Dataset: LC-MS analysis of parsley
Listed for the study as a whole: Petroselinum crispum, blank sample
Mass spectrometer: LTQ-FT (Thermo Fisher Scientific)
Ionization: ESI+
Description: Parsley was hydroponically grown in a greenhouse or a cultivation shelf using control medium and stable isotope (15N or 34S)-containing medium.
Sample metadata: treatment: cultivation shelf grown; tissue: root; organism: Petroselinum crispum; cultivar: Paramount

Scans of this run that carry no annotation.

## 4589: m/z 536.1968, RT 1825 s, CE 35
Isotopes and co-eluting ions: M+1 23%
(163.033, 31); (195.069, 19); (227.009, 5); (292.285, 6); (310.355, 6); (324.965, 14); (356.208, 45); (373.380, 7); (374.263, 6); (417.485, 5); (492.286, 7); (500.159, 19); (518.296, 100); (524.814, 6)

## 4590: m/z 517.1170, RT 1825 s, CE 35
(179.093, 100); (305.270, 7); (338.928, 7); (340.226, 11); (341.219, 19); (387.291, 7); (391.035, 6); (446.710, 7); (452.417, 6); (457.519, 6); (471.046, 16); (473.256, 9); (498.391, 18); (499.331, 42)

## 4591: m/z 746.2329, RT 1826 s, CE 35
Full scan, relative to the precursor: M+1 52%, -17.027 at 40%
(261.189, 100); (308.363, 9); (417.078, 8); (503.279, 7); (550.893, 8); (555.399, 8); (560.161, 8); (584.488, 10); (595.285, 9); (616.336, 9); (623.670, 11); (674.781, 10); (710.936, 19); (728.782, 20)

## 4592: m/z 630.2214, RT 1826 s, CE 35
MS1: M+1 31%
(309.160, 8); (311.163, 17); (323.324, 14); (329.046, 22); (341.376, 7); (359.238, 58); (373.320, 6); (377.100, 6); (419.237, 8); (449.914, 100); (460.997, 8); (491.153, 19); (497.978, 12); (582.169, 7)

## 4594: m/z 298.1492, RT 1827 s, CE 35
(163.036, 7); (256.965, 4); (280.796, 100)

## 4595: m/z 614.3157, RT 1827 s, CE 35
(280.134, 54); (281.260, 18); (304.862, 19); (329.382, 22); (400.025, 34); (451.305, 18); (485.006, 19); (496.218, 36); (533.348, 42); (569.473, 39); (570.519, 36); (593.762, 100); (595.546, 29); (596.168, 30)

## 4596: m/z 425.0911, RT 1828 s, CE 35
(235.047, 51); (236.158, 20); (305.220, 39); (349.247, 18); (379.258, 34); (381.258, 26); (382.348, 25); (384.034, 33); (386.842, 27); (402.478, 43); (404.788, 22); (406.099, 61); (407.199, 100); (407.978, 35)

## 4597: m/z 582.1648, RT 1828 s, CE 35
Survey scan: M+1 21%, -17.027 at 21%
(189.087, 20); (207.052, 48); (231.012, 53); (249.082, 100); (250.044, 25); (353.000, 95); (354.082, 39); (371.195, 11); (389.096, 63); (406.275, 25); (407.215, 52); (408.221, 14); (442.119, 27); (564.862, 15)

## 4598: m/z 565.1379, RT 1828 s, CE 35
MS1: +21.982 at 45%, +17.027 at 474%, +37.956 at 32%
(182.195, 39); (251.115, 37); (281.838, 32); (389.273, 100); (433.253, 46); (435.266, 36); (441.947, 69); (478.305, 32); (519.115, 54); (521.391, 52); (543.460, 63); (546.839, 84); (547.562, 55); (549.291, 42)

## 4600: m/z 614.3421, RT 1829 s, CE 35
(183.235, 31); (195.201, 49); (280.315, 100); (393.351, 27); (399.317, 25); (452.042, 27); (481.737, 30); (527.504, 23); (548.093, 21); (559.237, 39); (570.454, 38); (593.521, 78); (596.521, 78); (599.150, 47)

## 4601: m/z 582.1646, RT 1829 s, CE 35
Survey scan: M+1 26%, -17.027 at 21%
(189.088, 27); (207.102, 37); (231.015, 39); (249.000, 92); (250.093, 16); (334.998, 17); (353.047, 100); (354.119, 23); (371.121, 17); (388.928, 50); (389.978, 16); (407.230, 33); (424.719, 13); (442.175, 22)

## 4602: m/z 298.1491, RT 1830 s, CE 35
(136.138, 5); (162.795, 12); (177.085, 6); (257.046, 13); (270.166, 3); (279.305, 5); (280.330, 51); (280.985, 100)

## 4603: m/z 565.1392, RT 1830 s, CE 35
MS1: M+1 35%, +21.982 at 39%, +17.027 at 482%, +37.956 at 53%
(345.273, 26); (389.366, 58); (403.303, 43); (418.279, 39); (436.673, 26); (467.190, 24); (479.036, 27); (483.373, 32); (501.009, 28); (528.150, 32); (545.487, 20); (546.368, 39); (547.297, 100); (548.275, 25)

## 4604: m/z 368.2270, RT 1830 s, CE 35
(135.069, 29); (153.138, 42); (162.857, 15); (170.971, 15); (205.965, 20); (234.926, 27); (252.204, 56); (296.727, 11); (314.101, 15); (315.117, 25); (327.111, 17); (332.754, 85); (350.195, 51); (350.900, 100)

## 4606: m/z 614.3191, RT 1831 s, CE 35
(183.122, 18); (272.220, 23); (280.260, 100); (343.069, 21); (442.226, 20); (531.903, 26); (542.289, 31); (558.233, 26); (568.584, 25); (578.320, 20); (583.975, 24); (594.770, 18); (596.194, 59); (605.663, 24)

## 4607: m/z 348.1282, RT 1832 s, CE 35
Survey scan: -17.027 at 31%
(125.079, 3); (169.081, 100); (180.089, 7); (301.991, 5); (312.986, 7); (330.281, 20); (331.038, 30)

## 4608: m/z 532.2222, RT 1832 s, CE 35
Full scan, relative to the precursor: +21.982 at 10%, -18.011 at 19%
(244.145, 16); (281.232, 30); (299.105, 100); (302.970, 15); (317.052, 44); (334.863, 66); (352.896, 98); (385.237, 19); (388.712, 13); (407.194, 15); (424.837, 29); (450.683, 18); (491.898, 14); (514.419, 37)

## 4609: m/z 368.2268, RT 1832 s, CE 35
(135.016, 47); (153.036, 68); (162.833, 26); (171.006, 36); (206.236, 13); (252.200, 71); (297.034, 16); (323.130, 16); (327.370, 28); (332.352, 23); (333.100, 55); (350.433, 100); (351.135, 71); (359.064, 12)

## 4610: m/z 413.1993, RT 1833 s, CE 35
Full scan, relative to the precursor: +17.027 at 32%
(189.204, 13); (213.092, 12); (249.216, 10); (251.166, 21); (280.716, 12); (301.235, 35); (360.350, 14); (367.222, 14); (369.064, 17); (369.849, 11); (395.120, 100); (396.132, 16); (404.085, 34); (404.891, 11)

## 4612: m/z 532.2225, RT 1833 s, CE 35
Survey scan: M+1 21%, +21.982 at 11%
(231.047, 11); (244.221, 11); (281.056, 36); (299.158, 99); (303.006, 10); (317.034, 37); (334.927, 100); (338.983, 14); (370.083, 14); (424.889, 26); (459.038, 13); (478.432, 9); (514.534, 44); (515.196, 9)

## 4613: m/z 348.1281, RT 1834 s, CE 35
(169.049, 100); (180.120, 8); (312.111, 3); (313.219, 6); (330.686, 53)

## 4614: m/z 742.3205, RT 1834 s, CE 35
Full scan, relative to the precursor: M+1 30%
(245.182, 5); (346.283, 12); (388.266, 3); (478.324, 69); (502.235, 26); (520.293, 25); (610.340, 100); (634.286, 3); (652.203, 20)

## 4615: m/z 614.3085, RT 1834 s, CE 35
(195.046, 33); (280.289, 91); (412.332, 25); (427.330, 25); (438.205, 30); (451.689, 34); (452.459, 32); (523.973, 22); (526.325, 19); (545.026, 48); (548.131, 28); (576.086, 30); (595.597, 26); (596.462, 100)

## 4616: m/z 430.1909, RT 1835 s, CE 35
(144.949, 4); (162.891, 8); (236.972, 6); (302.932, 9); (320.337, 9); (321.003, 67); (338.243, 10); (339.022, 100); (384.237, 10); (411.657, 6); (412.386, 7); (413.053, 7)

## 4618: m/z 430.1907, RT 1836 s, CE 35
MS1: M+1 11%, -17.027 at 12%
(163.006, 6); (236.816, 4); (302.668, 4); (320.259, 11); (320.916, 61); (338.843, 100); (384.163, 6); (412.237, 5); (412.893, 8)

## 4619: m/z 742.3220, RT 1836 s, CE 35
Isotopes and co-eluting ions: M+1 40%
(346.144, 7); (370.379, 4); (478.258, 60); (502.397, 16); (520.409, 35); (610.342, 100); (652.412, 19)

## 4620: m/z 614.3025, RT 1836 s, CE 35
(266.798, 37); (280.297, 100); (340.293, 34); (351.076, 39); (446.454, 70); (452.217, 66); (485.959, 62); (496.417, 48); (521.472, 45); (550.722, 47); (587.597, 37); (593.703, 34); (596.412, 88); (597.653, 49)

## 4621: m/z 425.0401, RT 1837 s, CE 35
(235.099, 100); (260.238, 19); (262.231, 21); (263.228, 36); (277.111, 96); (289.038, 17); (305.167, 16); (381.190, 32); (384.215, 59); (389.297, 26); (406.178, 82); (407.140, 38); (415.310, 16); (416.307, 19)

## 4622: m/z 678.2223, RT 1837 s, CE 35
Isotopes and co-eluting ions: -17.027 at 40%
(386.108, 39); (464.215, 20); (499.004, 26); (503.370, 28); (513.508, 23); (530.460, 49); (545.338, 38); (546.130, 24); (548.467, 49); (549.234, 70); (563.168, 21); (574.457, 33); (659.453, 29); (660.348, 100)

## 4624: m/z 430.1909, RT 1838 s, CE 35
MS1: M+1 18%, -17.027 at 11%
(302.107, 5); (320.908, 25); (321.950, 24); (338.347, 5); (338.991, 34); (339.999, 31); (385.063, 100); (413.066, 6)

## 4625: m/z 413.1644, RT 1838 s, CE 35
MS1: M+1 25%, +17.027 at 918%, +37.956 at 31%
(213.137, 28); (251.115, 34); (301.130, 87); (307.879, 22); (318.285, 17); (351.114, 52); (364.312, 22); (367.320, 27); (372.266, 33); (378.217, 15); (394.341, 51); (395.364, 100); (396.041, 27); (403.967, 32)

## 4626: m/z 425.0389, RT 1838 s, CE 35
(235.293, 54); (245.241, 17); (263.251, 17); (277.041, 100); (278.115, 17); (292.194, 17); (337.002, 18); (381.396, 26); (384.183, 65); (388.793, 19); (406.009, 89); (407.332, 65); (415.439, 32); (416.286, 26)

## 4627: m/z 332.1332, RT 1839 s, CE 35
(144.940, 8); (153.004, 8); (170.066, 24); (180.073, 75); (193.137, 5); (200.938, 5); (219.048, 100); (243.188, 6); (261.105, 60); (268.167, 8); (279.033, 65); (286.095, 74); (314.256, 27); (314.985, 14)

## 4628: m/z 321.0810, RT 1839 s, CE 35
(145.082, 34); (149.064, 9); (162.923, 81); (189.032, 8); (219.078, 9); (231.127, 17); (242.957, 8); (277.203, 9); (280.089, 11); (285.052, 21); (292.801, 9); (302.234, 24); (303.107, 100); (312.950, 24)

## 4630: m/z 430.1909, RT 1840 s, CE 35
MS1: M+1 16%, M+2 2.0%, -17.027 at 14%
(163.016, 4); (302.325, 4); (320.067, 5); (320.944, 41); (322.090, 33); (338.291, 8); (338.924, 62); (339.933, 48); (385.153, 100); (413.333, 7)

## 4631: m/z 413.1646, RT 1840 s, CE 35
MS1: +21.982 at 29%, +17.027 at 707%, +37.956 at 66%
(255.007, 20); (268.109, 17); (281.024, 52); (301.186, 100); (332.728, 26); (341.324, 19); (366.866, 22); (377.347, 24); (383.286, 19); (391.855, 17); (395.279, 85); (396.031, 43); (404.131, 31); (404.996, 67)

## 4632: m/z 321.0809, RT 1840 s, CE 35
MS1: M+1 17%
(127.035, 33); (145.029, 58); (158.965, 8); (162.984, 90); (231.226, 8); (243.007, 8); (265.165, 13); (275.103, 16); (277.045, 8); (284.908, 11); (303.061, 100); (304.127, 20); (312.230, 17); (312.900, 21)

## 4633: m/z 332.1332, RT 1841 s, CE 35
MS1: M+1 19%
(153.075, 7); (169.941, 26); (173.070, 6); (180.064, 79); (219.068, 100); (242.978, 6); (251.132, 6); (261.089, 58); (268.249, 6); (279.066, 62); (286.152, 58); (313.223, 5); (314.162, 13); (314.946, 18)

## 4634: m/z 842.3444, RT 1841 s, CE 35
(352.959, 21); (463.334, 13); (559.435, 10); (569.212, 11); (584.487, 19); (619.461, 10); (650.736, 9); (696.637, 15); (709.407, 45); (713.254, 33); (751.315, 9); (755.299, 16); (809.421, 10); (824.415, 100)

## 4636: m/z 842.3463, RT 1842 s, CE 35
(463.165, 100); (516.192, 48); (557.567, 47); (567.040, 37); (577.131, 36); (577.898, 63); (592.375, 40); (638.632, 40); (709.776, 36); (712.565, 40); (713.814, 36); (721.161, 45); (788.829, 51); (806.947, 48)

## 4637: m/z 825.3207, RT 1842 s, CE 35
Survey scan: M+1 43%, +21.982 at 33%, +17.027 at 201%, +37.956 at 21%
(411.392, 7); (413.344, 9); (429.513, 18); (449.363, 8); (561.378, 100); (599.061, 12); (602.950, 7); (639.784, 18); (641.187, 7); (675.412, 9); (693.384, 78); (727.228, 12); (789.269, 9); (814.009, 24)

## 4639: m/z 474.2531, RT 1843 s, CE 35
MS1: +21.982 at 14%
(135.011, 100); (177.902, 13); (248.263, 15); (260.258, 15); (327.229, 22); (342.153, 24); (345.147, 29); (383.952, 16); (410.413, 27); (428.085, 18); (429.359, 14); (430.397, 18); (455.459, 25); (456.202, 57)

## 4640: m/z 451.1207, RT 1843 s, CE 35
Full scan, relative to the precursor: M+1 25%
(235.150, 7); (275.177, 31); (317.106, 8); (319.181, 100); (320.809, 82); (321.991, 13); (338.883, 58); (339.919, 6); (356.157, 37); (357.190, 7); (361.224, 10); (405.339, 10); (432.384, 19); (433.144, 15)

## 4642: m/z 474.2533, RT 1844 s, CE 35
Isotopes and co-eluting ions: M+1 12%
(135.025, 100); (240.895, 9); (248.279, 9); (260.196, 9); (267.115, 12); (295.177, 14); (296.686, 13); (305.996, 8); (326.213, 13); (327.365, 24); (342.275, 11); (412.388, 9); (430.387, 15); (456.324, 49)

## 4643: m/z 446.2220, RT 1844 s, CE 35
(134.989, 100); (162.851, 5); (266.308, 6); (266.959, 9); (295.111, 5); (295.973, 8); (296.770, 34); (299.259, 4); (317.117, 30); (427.306, 4); (428.331, 10); (429.109, 6)

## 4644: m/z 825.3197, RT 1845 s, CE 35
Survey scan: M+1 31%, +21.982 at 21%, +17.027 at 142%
(306.957, 8); (530.611, 8); (559.394, 9); (561.600, 65); (635.629, 9); (649.096, 13); (657.455, 9); (675.434, 19); (692.426, 19); (693.275, 100); (743.513, 12); (787.696, 14); (788.353, 9); (806.421, 14)

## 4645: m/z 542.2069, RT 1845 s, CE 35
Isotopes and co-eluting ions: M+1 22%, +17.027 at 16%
(162.896, 13); (292.135, 24); (320.856, 59); (338.872, 100); (366.130, 28); (378.205, 14); (391.200, 12); (413.175, 18); (467.362, 33); (468.125, 55); (507.348, 63); (524.264, 13); (525.274, 63); (532.806, 19)

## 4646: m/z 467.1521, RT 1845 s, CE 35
(279.314, 19); (287.261, 29); (291.005, 41); (296.958, 18); (320.341, 18); (335.283, 31); (358.304, 22); (363.175, 44); (381.202, 19); (385.174, 38); (392.210, 17); (431.317, 39); (448.295, 43); (449.434, 100)

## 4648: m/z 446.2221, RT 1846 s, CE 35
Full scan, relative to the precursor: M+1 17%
(135.074, 100); (162.999, 3); (266.865, 12); (295.321, 6); (317.177, 17); (427.325, 4); (428.184, 4); (429.004, 5)

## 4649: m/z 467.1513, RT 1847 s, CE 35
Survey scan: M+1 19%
(291.020, 45); (298.872, 19); (302.195, 38); (333.062, 20); (335.286, 40); (351.113, 23); (363.170, 23); (385.135, 44); (394.251, 19); (395.311, 28); (423.689, 26); (431.388, 29); (447.953, 54); (449.319, 100)

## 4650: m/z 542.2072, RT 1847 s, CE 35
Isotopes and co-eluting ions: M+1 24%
(320.938, 86); (338.336, 50); (338.993, 100); (365.400, 69); (380.307, 11); (413.026, 22); (427.211, 12); (467.999, 87); (507.525, 27); (522.962, 12); (523.811, 47); (524.807, 41); (525.529, 19); (530.427, 14)

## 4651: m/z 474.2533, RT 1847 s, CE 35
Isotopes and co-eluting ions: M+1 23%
(134.975, 100); (136.003, 11); (178.075, 13); (266.813, 25); (267.901, 6); (295.227, 21); (296.349, 18); (297.102, 13); (309.171, 6); (342.268, 18); (346.281, 17); (429.392, 6); (457.285, 16); (466.101, 8)

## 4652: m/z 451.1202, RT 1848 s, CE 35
(144.974, 4); (162.894, 6); (275.099, 9); (317.147, 6); (319.171, 100); (320.356, 15); (321.028, 17); (338.871, 16); (356.137, 9); (361.284, 3); (432.367, 5); (433.247, 4)

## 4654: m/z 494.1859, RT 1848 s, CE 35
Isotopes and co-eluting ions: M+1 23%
(144.955, 10); (163.045, 17); (187.048, 9); (205.190, 15); (229.047, 11); (247.089, 12); (265.221, 16); (278.970, 10); (300.916, 29); (318.131, 6); (320.282, 17); (321.009, 100); (338.890, 63); (475.318, 5)

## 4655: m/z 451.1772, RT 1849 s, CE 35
(162.954, 3); (275.144, 5); (317.110, 9); (319.194, 100); (320.288, 13); (321.008, 7); (338.935, 8); (356.118, 4); (361.250, 5); (433.222, 5)

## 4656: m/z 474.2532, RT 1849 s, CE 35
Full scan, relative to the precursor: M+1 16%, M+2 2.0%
(135.054, 100); (135.979, 14); (178.147, 17); (178.988, 8); (266.270, 10); (267.006, 9); (296.106, 14); (296.744, 29); (309.130, 8); (327.274, 8); (342.187, 16); (346.248, 12); (456.657, 9); (457.433, 11)

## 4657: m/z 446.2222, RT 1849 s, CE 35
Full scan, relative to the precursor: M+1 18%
(134.997, 100); (136.093, 13); (266.748, 22); (267.877, 4); (294.862, 3); (296.187, 30); (296.887, 41); (297.793, 8); (299.973, 5); (301.193, 5); (317.030, 9); (318.132, 50); (428.429, 13); (429.199, 13)

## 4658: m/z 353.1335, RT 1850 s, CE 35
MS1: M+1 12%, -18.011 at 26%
(335.136, 100); (336.237, 29)

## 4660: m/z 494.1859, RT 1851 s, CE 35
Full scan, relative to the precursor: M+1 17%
(144.902, 18); (163.012, 25); (187.121, 11); (204.917, 17); (229.090, 12); (247.091, 26); (265.139, 30); (278.969, 10); (300.966, 36); (303.006, 12); (318.179, 9); (321.051, 100); (339.071, 79); (476.325, 13)

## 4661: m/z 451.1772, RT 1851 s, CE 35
(275.047, 4); (317.170, 9); (319.217, 100); (320.372, 15); (321.162, 5); (338.855, 6); (356.082, 5); (361.205, 4); (432.339, 3)

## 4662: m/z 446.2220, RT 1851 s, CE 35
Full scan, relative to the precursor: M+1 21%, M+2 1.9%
(134.992, 100); (136.085, 8); (266.898, 15); (295.730, 11); (297.990, 4); (317.111, 13); (318.139, 25); (372.260, 4); (428.265, 5); (429.039, 11)

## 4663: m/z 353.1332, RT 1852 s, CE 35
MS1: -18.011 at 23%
(335.133, 100); (336.153, 34)

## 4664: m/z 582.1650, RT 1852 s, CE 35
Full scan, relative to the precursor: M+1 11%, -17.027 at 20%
(165.042, 13); (189.102, 24); (207.071, 42); (230.996, 53); (249.133, 86); (334.990, 23); (353.113, 100); (389.028, 70); (406.107, 18); (407.090, 42); (424.828, 16); (442.075, 20); (452.108, 10); (564.490, 11)

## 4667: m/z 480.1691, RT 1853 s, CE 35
(233.178, 19); (282.301, 15); (283.108, 12); (348.233, 15); (351.237, 11); (395.200, 13); (443.168, 14); (444.302, 50); (444.984, 100); (450.532, 10); (461.491, 14); (462.154, 51); (462.868, 22); (470.853, 28)

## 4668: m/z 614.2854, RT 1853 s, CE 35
(372.316, 25); (433.991, 19); (438.199, 91); (444.653, 54); (449.429, 23); (450.343, 28); (466.394, 32); (482.487, 24); (485.420, 43); (535.771, 26); (539.294, 30); (540.178, 20); (593.757, 32); (596.426, 100)

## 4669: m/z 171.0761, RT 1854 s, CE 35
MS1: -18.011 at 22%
(72.008, 12); (88.974, 51); (108.972, 7); (111.046, 5); (124.876, 7); (129.978, 100); (135.010, 4); (139.002, 7); (143.008, 24); (147.822, 5); (150.167, 3); (152.959, 53); (153.990, 13)

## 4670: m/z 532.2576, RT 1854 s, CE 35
(281.049, 36); (299.107, 94); (308.233, 28); (316.890, 34); (334.953, 100); (341.322, 12); (352.718, 75); (385.260, 28); (403.044, 15); (424.934, 18); (425.801, 14); (497.213, 18); (514.082, 29); (514.942, 12)

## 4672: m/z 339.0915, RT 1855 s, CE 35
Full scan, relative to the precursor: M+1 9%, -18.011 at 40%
(130.162, 4); (159.099, 6); (162.932, 26); (177.046, 8); (204.779, 5); (284.928, 5); (293.164, 10); (294.079, 8); (298.007, 6); (303.103, 9); (311.219, 5); (319.703, 5); (320.371, 14); (321.012, 100)

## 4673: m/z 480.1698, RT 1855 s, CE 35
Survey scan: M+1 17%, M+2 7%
(233.048, 7); (282.851, 10); (301.070, 3); (314.850, 3); (348.252, 5); (426.973, 7); (443.821, 11); (444.774, 100); (462.267, 25); (463.231, 4)

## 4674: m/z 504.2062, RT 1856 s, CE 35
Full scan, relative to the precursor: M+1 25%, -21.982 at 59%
(152.074, 9); (170.079, 15); (450.357, 4); (468.265, 20); (486.342, 100)

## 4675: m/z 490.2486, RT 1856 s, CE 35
(245.172, 32); (296.723, 14); (343.202, 12); (361.144, 33); (393.179, 15); (415.213, 14); (427.516, 10); (429.168, 36); (441.920, 14); (445.670, 12); (446.351, 35); (453.823, 21); (455.120, 13); (472.216, 100)

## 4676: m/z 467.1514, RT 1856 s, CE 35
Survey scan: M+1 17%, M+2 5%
(213.023, 39); (261.216, 34); (292.050, 36); (317.266, 38); (335.149, 84); (378.434, 41); (414.746, 59); (421.255, 35); (424.474, 38); (426.828, 52); (431.363, 35); (432.221, 63); (449.257, 100); (450.423, 98)

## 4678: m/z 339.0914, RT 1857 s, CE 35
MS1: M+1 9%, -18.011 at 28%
(130.005, 6); (144.970, 10); (162.899, 25); (176.143, 5); (177.142, 5); (204.973, 6); (278.796, 4); (293.988, 5); (295.203, 7); (298.058, 5); (302.913, 16); (320.355, 28); (321.129, 100); (322.116, 6)

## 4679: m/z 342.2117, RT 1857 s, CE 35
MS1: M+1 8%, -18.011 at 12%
(135.069, 100); (162.895, 4); (180.140, 3); (244.939, 5); (254.216, 4); (261.206, 4); (296.304, 7); (306.940, 7); (324.237, 23); (325.137, 3)

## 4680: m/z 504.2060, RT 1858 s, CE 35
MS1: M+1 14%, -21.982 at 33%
(152.075, 6); (170.130, 13); (450.336, 4); (468.361, 16); (486.391, 100)

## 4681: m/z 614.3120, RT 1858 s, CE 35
(215.250, 40); (244.212, 77); (424.502, 47); (438.204, 42); (442.233, 39); (451.919, 100); (484.488, 94); (499.291, 85); (520.309, 59); (557.325, 48); (582.055, 47); (582.940, 81); (584.224, 49); (596.315, 65)

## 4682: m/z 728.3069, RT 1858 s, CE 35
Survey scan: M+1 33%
(464.357, 72); (488.335, 5); (506.339, 17); (560.309, 4); (578.491, 3); (596.370, 100); (612.394, 4); (638.475, 4); (710.218, 4)

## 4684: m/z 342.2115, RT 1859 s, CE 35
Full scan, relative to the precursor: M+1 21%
(116.999, 3); (135.125, 100); (180.072, 5); (296.022, 11); (306.707, 8); (307.361, 4); (324.212, 36); (332.956, 6)

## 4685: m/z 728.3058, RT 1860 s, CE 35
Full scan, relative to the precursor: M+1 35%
(245.102, 3); (332.315, 18); (356.043, 4); (409.229, 4); (464.280, 65); (488.242, 14); (506.372, 17); (596.233, 100); (596.913, 5); (612.494, 6); (620.557, 4); (638.428, 20)

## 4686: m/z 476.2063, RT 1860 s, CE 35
(179.025, 4); (308.156, 5); (329.118, 35); (347.248, 17); (458.304, 100)

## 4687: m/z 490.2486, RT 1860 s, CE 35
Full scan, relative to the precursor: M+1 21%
(245.116, 24); (297.322, 11); (310.266, 22); (343.182, 15); (361.316, 36); (369.428, 11); (385.329, 11); (415.036, 11); (428.693, 31); (445.830, 63); (454.154, 13); (472.247, 100); (473.076, 15); (481.106, 27)

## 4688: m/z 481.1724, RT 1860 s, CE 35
(283.791, 14); (308.187, 24); (319.269, 14); (349.155, 9); (352.180, 47); (354.051, 10); (395.383, 13); (416.787, 24); (421.284, 9); (428.052, 8); (435.104, 44); (437.396, 9); (445.716, 100); (462.990, 76)

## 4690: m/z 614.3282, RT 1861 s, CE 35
(301.234, 75); (449.065, 37); (475.423, 50); (485.235, 31); (516.140, 59); (520.094, 28); (528.215, 34); (539.382, 39); (548.915, 37); (568.200, 26); (569.466, 34); (595.539, 30); (596.404, 100); (601.604, 90)

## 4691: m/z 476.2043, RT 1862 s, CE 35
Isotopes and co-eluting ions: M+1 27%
(134.987, 3); (182.028, 3); (308.146, 9); (329.110, 42); (347.117, 21); (458.234, 100)

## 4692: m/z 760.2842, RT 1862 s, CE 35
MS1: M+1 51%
(281.133, 53); (497.964, 12); (631.537, 14); (668.662, 12); (672.937, 25); (674.378, 22); (688.947, 16); (700.071, 16); (726.165, 36); (735.111, 14); (737.777, 17); (742.475, 100); (743.448, 28); (752.055, 16)

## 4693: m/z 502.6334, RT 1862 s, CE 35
(270.102, 19); (322.122, 16); (326.191, 16); (333.981, 47); (338.111, 15); (340.215, 24); (369.000, 21); (373.143, 100); (387.121, 39); (428.076, 17); (457.003, 29); (466.100, 51); (484.149, 60); (485.003, 58)

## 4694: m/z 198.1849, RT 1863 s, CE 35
(68.985, 49); (81.058, 63); (83.031, 100); (92.974, 51); (95.087, 60); (96.993, 94); (99.949, 42); (107.057, 68); (111.091, 40); (114.046, 35); (121.100, 67); (128.123, 40); (157.008, 28); (179.978, 48)

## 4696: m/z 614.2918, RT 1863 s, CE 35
(252.241, 52); (308.246, 45); (371.103, 35); (438.126, 67); (442.213, 68); (452.447, 65); (459.221, 36); (482.302, 40); (485.200, 40); (507.378, 44); (508.552, 46); (594.636, 100); (595.535, 74); (596.352, 40)

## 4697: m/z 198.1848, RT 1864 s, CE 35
(69.007, 41); (80.962, 49); (82.935, 100); (93.042, 39); (95.006, 37); (96.990, 96); (100.092, 27); (106.988, 56); (111.052, 44); (114.061, 33); (121.027, 47); (124.982, 25); (128.083, 33); (180.028, 40)

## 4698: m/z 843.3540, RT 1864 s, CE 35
(430.300, 49); (431.115, 26); (464.422, 29); (514.126, 18); (577.441, 40); (579.760, 17); (612.756, 14); (653.602, 16); (710.745, 100); (711.609, 20); (714.426, 19); (763.102, 33); (788.912, 31); (816.915, 14)

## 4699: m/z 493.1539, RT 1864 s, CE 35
(169.028, 31); (247.012, 15); (306.149, 13); (331.098, 100); (363.017, 23); (400.091, 34); (418.239, 53); (439.473, 22); (447.249, 15); (449.314, 19); (474.211, 60); (475.244, 87); (478.728, 16); (483.779, 15)
